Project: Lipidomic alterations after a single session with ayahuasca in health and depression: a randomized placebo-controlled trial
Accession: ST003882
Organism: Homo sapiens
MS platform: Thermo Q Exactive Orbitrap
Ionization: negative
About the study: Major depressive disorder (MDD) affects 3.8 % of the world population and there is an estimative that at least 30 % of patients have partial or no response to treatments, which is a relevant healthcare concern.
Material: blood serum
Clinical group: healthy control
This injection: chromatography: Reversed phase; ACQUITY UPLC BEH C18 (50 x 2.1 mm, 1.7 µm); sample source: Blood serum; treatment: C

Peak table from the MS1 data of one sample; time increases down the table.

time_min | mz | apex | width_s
7.78 | 259.1188 | 8.5e4 | 25
7.78 | 372.8656 | 8.5e4 | 14
7.78 | 435.8609 | 7.2e4 | 22
7.80 | 246.9943 | 7.9e4 | 48
7.80 | 313.2383 | 7.4e4 | 11
7.80 | 171.0664 | 6.9e4 | 5
7.80 | 512.8383 | 6.6e4 | 16
7.80 | 475.2542 | 6.0e4 | 9
7.81 | 217.0140 | 1.8e5 | 13
7.81 | 436.8591 | 8.0e4 | 7
7.81 | 140.9863 | 7.9e4 | 23
7.81 | 154.0146 | 6.6e4 | 13
7.82 | 213.1134 | 8.6e4 | 28
7.82 | 442.8664 | 7.6e4 | 20
7.82 | 157.0505 | 7.2e4 | 7
7.82 | 320.9969 | 7.0e4 | 7
7.82 | 229.1079 | 6.6e4 | 29
7.82 | 209.0672 | 6.6e4 | 5
7.82 | 249.1497 | 6.2e4 | 13
7.83 | 371.1704 | 6.5e4 | 12
7.83 | 334.9930 | 6.1e4 | 14
7.85 | 149.0095 | 8.0e4 | 13
7.85 | 111.0200 | 7.6e4 | 21
7.85 | 182.9886 | 6.9e4 | 16
7.85 | 463.2925 | 5.8e4 | 7
7.86 | 408.8695 | 7.6e4 | 27
7.86 | 494.8274 | 6.6e4 | 6
7.86 | 153.0387 | 6.2e4 | 9
7.87 | 131.0615 | 9.9e4 | 14
7.87 | 376.8913 | 9.3e4 | 9
7.87 | 192.1394 | 8.4e4 | 17
7.87 | 371.2078 | 7.7e4 | 10
7.87 | 341.1962 | 7.4e4 | 13
7.87 | 183.1390 | 7.3e4 | 7
7.87 | 401.1819 | 6.9e4 | 6
7.87 | 261.1343 | 6.4e4 | 8
7.88 | 175.0976 | 7.9e4 | 21
7.88 | 345.1919 | 6.8e4 | 10
7.88 | 329.9587 | 6.1e4 | 4
7.90 | 315.1812 | 7.7e4 | 5
7.90 | 301.1293 | 7.4e4 | 47
7.91 | 580.3625 | 2.2e5 | 11
7.91 | 129.0194 | 8.1e4 | 22
7.91 | 257.2395 | 6.9e4 | 11
7.92 | 467.2862 | 1.8e5 | 11
7.92 | 251.1482 | 8.9e4 | 28
7.92 | 213.0154 | 8.3e4 | 12
7.92 | 461.2400 | 7.6e4 | 7
7.92 | 396.9831 | 7.5e4 | 6
7.92 | 234.9758 | 7.4e4 | 13
7.92 | 403.1971 | 7.1e4 | 10
7.92 | 127.0764 | 6.7e4 | 12
7.92 | 301.1656 | 6.5e4 | 24
7.92 | 389.1819 | 6.4e4 | 16
7.93 | 327.2542 | 1.0e5 | 22
7.93 | 568.2259 | 9.7e4 | 25
7.93 | 599.2154 | 8.6e4 | 13
7.95 | 430.8355 | 8.9e4 | 53
7.95 | 154.9438 | 6.0e4 | 4
7.96 | 465.0459 | 1.2e5 | 5
7.96 | 275.0264 | 1.0e5 | 51
7.96 | 255.9607 | 8.9e4 | 19
7.96 | 223.0281 | 6.4e4 | 16
7.96 | 534.8216 | 6.0e4 | 6
7.96 | 403.2331 | 5.9e4 | 15
7.97 | 465.2537 | 9.8e4 | 4
7.97 | 361.1869 | 8.6e4 | 19
7.97 | 377.0034 | 6.3e4 | 6
7.98 | 169.0170 | 9.4e4 | 22
7.98 | 302.9992 | 8.6e4 | 9
7.98 | 415.2334 | 8.5e4 | 8
7.98 | 229.1443 | 8.3e4 | 33
7.98 | 333.1554 | 7.2e4 | 15
7.98 | 598.2191 | 6.2e4 | 7
7.99 | 625.2373 | 8.8e4 | 21
7.99 | 487.2096 | 8.1e4 | 7
7.99 | 549.2586 | 7.6e4 | 10
7.99 | 359.2079 | 6.9e4 | 5
7.99 | 303.1447 | 6.8e4 | 5
8.01 | 217.0137 | 1.8e5 | 13
8.01 | 248.0800 | 1.6e5 | 42
8.01 | 512.8385 | 1.1e5 | 12
8.01 | 433.2087 | 1.0e5 | 17
8.01 | 316.9248 | 9.5e4 | 31
8.01 | 117.0558 | 8.3e4 | 22
8.01 | 169.1233 | 8.2e4 | 5
8.02 | 155.1077 | 9.0e4 | 25
8.02 | 314.8733 | 7.4e4 | 13
8.02 | 435.8617 | 6.7e4 | 7
8.03 | 440.2505 | 1.0e5 | 10
8.03 | 843.5851 | 9.7e4 | 10
8.03 | 224.9930 | 8.4e4 | 11
8.03 | 397.3318 | 6.8e4 | 4
8.04 | 376.8912 | 8.8e4 | 7
8.04 | 283.2282 | 7.8e4 | 13
8.04 | 178.1238 | 7.1e4 | 5
8.06 | 202.0297 | 1.4e5 | 11
8.06 | 572.8046 | 7.5e4 | 31
8.06 | 550.8397 | 7.1e4 | 7
8.07 | 157.0506 | 1.0e5 | 14
8.07 | 298.2467 | 8.5e4 | 27
8.07 | 112.9826 | 8.5e4 | 11
8.07 | 145.0871 | 7.5e4 | 13
8.07 | 317.1967 | 7.0e4 | 4
8.08 | 624.2361 | 1.6e5 | 24
8.08 | 351.2207 | 1.5e5 | 46
8.08 | 301.0777 | 1.2e5 | 33
8.08 | 371.1705 | 1.1e5 | 10
8.08 | 271.1189 | 1.0e5 | 23
8.08 | 389.1819 | 9.7e4 | 7
8.09 | 567.2246 | 1.8e5 | 46
8.09 | 569.2226 | 1.1e5 | 30
8.09 | 437.0254 | 9.2e4 | 7
8.09 | 352.9488 | 8.2e4 | 119
8.09 | 303.1819 | 7.7e4 | 5
8.09 | 393.1708 | 7.7e4 | 10
8.11 | 375.1661 | 1.1e5 | 14
8.11 | 229.1444 | 1.1e5 | 10
8.11 | 291.0079 | 8.2e4 | 7
8.12 | 415.2331 | 1.4e5 | 17
8.12 | 192.1395 | 1.2e5 | 5
8.12 | 343.1760 | 1.1e5 | 26
8.12 | 565.2678 | 1.1e5 | 10
8.12 | 283.1554 | 1.0e5 | 10
8.12 | 203.0295 | 1.0e5 | 20
8.12 | 283.1917 | 9.0e4 | 49
8.13 | 620.2980 | 3.3e5 | 5
8.13 | 563.2749 | 1.2e5 | 6
8.13 | 446.2607 | 1.0e5 | 8
8.13 | 415.1978 | 9.8e4 | 9
8.13 | 597.2559 | 9.0e4 | 7
8.13 | 229.1078 | 7.8e4 | 10
8.14 | 141.0112 | 2.8e5 | 39
8.14 | 229.0447 | 1.2e5 | 22
8.14 | 687.3630 | 1.1e5 | 6
8.14 | 445.2431 | 1.0e5 | 32
8.14 | 449.0990 | 9.9e4 | 29
8.14 | 171.0663 | 9.4e4 | 18
8.14 | 271.1916 | 8.9e4 | 9
8.14 | 461.2402 | 8.8e4 | 13
8.14 | 495.3176 | 8.6e4 | 7
8.16 | 253.2174 | 2.2e5 | 61
8.16 | 588.3072 | 1.3e5 | 9
8.16 | 122.0329 | 1.1e5 | 56
8.16 | 118.0411 | 1.1e5 | 41
8.16 | 747.5657 | 9.4e4 | 8
8.16 | 543.3198 | 7.1e4 | 7
8.17 | 465.0409 | 2.7e5 | 13
8.17 | 387.2029 | 1.4e5 | 31
8.17 | 690.3375 | 1.3e5 | 10
8.17 | 479.2872 | 1.1e5 | 16
8.17 | 225.1497 | 1.0e5 | 11
8.17 | 131.0713 | 9.8e4 | 18
8.17 | 285.2073 | 9.5e4 | 5
8.17 | 485.3068 | 8.2e4 | 7
8.17 | 375.8943 | 8.2e4 | 10
8.17 | 331.1765 | 7.6e4 | 9
8.18 | 466.2820 | 2.0e5 | 7
8.18 | 495.3459 | 1.3e5 | 5
8.18 | 496.8895 | 1.1e5 | 6
8.18 | 358.9452 | 1.0e5 | 7
8.18 | 359.2082 | 9.4e4 | 4
8.19 | 178.0954 | 1.2e5 | 39
8.19 | 182.9887 | 1.1e5 | 5
8.19 | 299.1867 | 9.8e4 | 14
8.19 | 345.1920 | 7.3e4 | 4
8.19 | 223.0274 | 7.2e4 | 8
8.20 | 141.0124 | 2.6e5 | 5
8.20 | 329.1608 | 1.4e5 | 33
8.20 | 257.1395 | 1.3e5 | 27
8.20 | 598.2200 | 1.2e5 | 12
8.20 | 302.9989 | 1.2e5 | 15
8.20 | 529.2692 | 1.0e5 | 14
8.20 | 173.0455 | 9.0e4 | 9
8.20 | 245.1031 | 8.5e4 | 10
8.22 | 857.5191 | 2.1e5 | 6
8.22 | 141.0920 | 1.3e5 | 41
8.22 | 172.9538 | 1.0e5 | 9
8.22 | 187.1340 | 1.0e5 | 7
8.22 | 298.2473 | 7.9e4 | 5
8.23 | 317.1606 | 1.6e5 | 30
8.23 | 418.9136 | 1.6e5 | 34
8.23 | 243.1601 | 1.3e5 | 23
8.24 | 465.0334 | 2.4e5 | 18
8.24 | 466.4336 | 1.4e5 | 21
8.24 | 369.3012 | 1.2e5 | 30
8.24 | 314.9158 | 7.6e4 | 6
8.25 | 141.0113 | 2.6e5 | 14
8.25 | 217.1081 | 1.2e5 | 22
8.25 | 556.8575 | 1.0e5 | 7
8.27 | 242.2208 | 3.2e5 | 21
8.27 | 833.5184 | 1.7e5 | 4
8.27 | 255.9491 | 1.5e5 | 27
8.27 | 532.2865 | 1.5e5 | 20
8.27 | 239.1287 | 1.4e5 | 7
8.27 | 257.1032 | 1.4e5 | 13
8.27 | 200.1738 | 1.4e5 | 27
8.27 | 157.0506 | 1.2e5 | 7
8.27 | 201.0770 | 1.2e5 | 8
8.28 | 227.1654 | 1.6e5 | 16
